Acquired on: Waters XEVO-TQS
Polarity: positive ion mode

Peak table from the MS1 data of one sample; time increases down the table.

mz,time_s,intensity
598.739,464,6.2e7
598.035,464,6.0e7
598.995,464,5.3e7
598.675,464,5.2e7
598.803,464,5.1e7
598.931,464,5.0e7
599.059,464,4.8e7
554.563,466,6.0e7
554.307,466,5.9e7
554.499,466,5.9e7
554.179,466,5.6e7
554.371,466,5.5e7
554.115,466,5.3e7
554.435,466,5.3e7
554.755,466,5.1e7
554.627,466,5.1e7
554.243,466,5.0e7
554.051,466,5.0e7
553.987,466,4.5e7
554.819,466,4.4e7
555.011,466,4.4e7
554.947,466,4.1e7
788.563,466,3.6e7
554.691,468,4.8e7
744.517,468,4.4e7
744.645,468,4.3e7
744.581,468,4.3e7
744.197,468,4.2e7
744.261,468,4.0e7
744.453,468,4.0e7
788.627,468,3.9e7
788.435,468,3.9e7
788.371,468,3.8e7
554.883,468,3.8e7
788.691,468,3.7e7
744.709,468,3.7e7
745.157,468,3.7e7
788.243,468,3.6e7
745.029,468,3.5e7
744.069,468,3.5e7
788.115,468,3.4e7
744.837,468,3.4e7
789.203,468,3.3e7
700.598,470,4.9e7
700.726,470,4.9e7
700.662,470,4.7e7
700.982,470,4.4e7
701.110,470,4.4e7
700.918,470,4.3e7
701.174,470,4.3e7
700.790,470,4.2e7
701.238,470,4.1e7
701.302,470,4.1e7
699.958,470,4.0e7
510.514,470,4.0e7
744.389,470,3.9e7
744.325,470,3.9e7
700.854,470,3.8e7
788.499,470,3.7e7
510.130,470,3.5e7
788.051,470,3.2e7
701.046,472,4.2e7
612.248,476,5.2e7
612.504,476,4.3e7
612.632,476,4.1e7
612.696,476,3.8e7
612.760,476,3.7e7
613.016,476,2.9e7
568.328,478,3.3e7
568.200,480,3.9e7
568.264,480,3.6e7
568.392,480,3.5e7
568.456,480,3.5e7
568.136,480,3.5e7
568.072,480,3.4e7
568.520,480,3.4e7
251.964,484,8.0e7
252.028,484,7.9e7
251.835,484,7.5e7
251.515,484,4.8e7
254.077,484,4.5e7
254.013,484,4.1e7
254.205,484,3.8e7
521.719,484,2.7e7
477.413,486,3.6e7
477.477,486,3.4e7
476.901,486,3.4e7
477.157,486,3.2e7
477.285,486,3.1e7
251.579,488,5.0e7
252.348,488,5.0e7
253.949,488,4.2e7
253.885,488,3.9e7
254.141,488,3.8e7
253.757,488,3.7e7
253.821,488,3.6e7
253.628,488,3.3e7
849.382,488,3.3e7
673.261,488,3.1e7
253.692,488,3.1e7
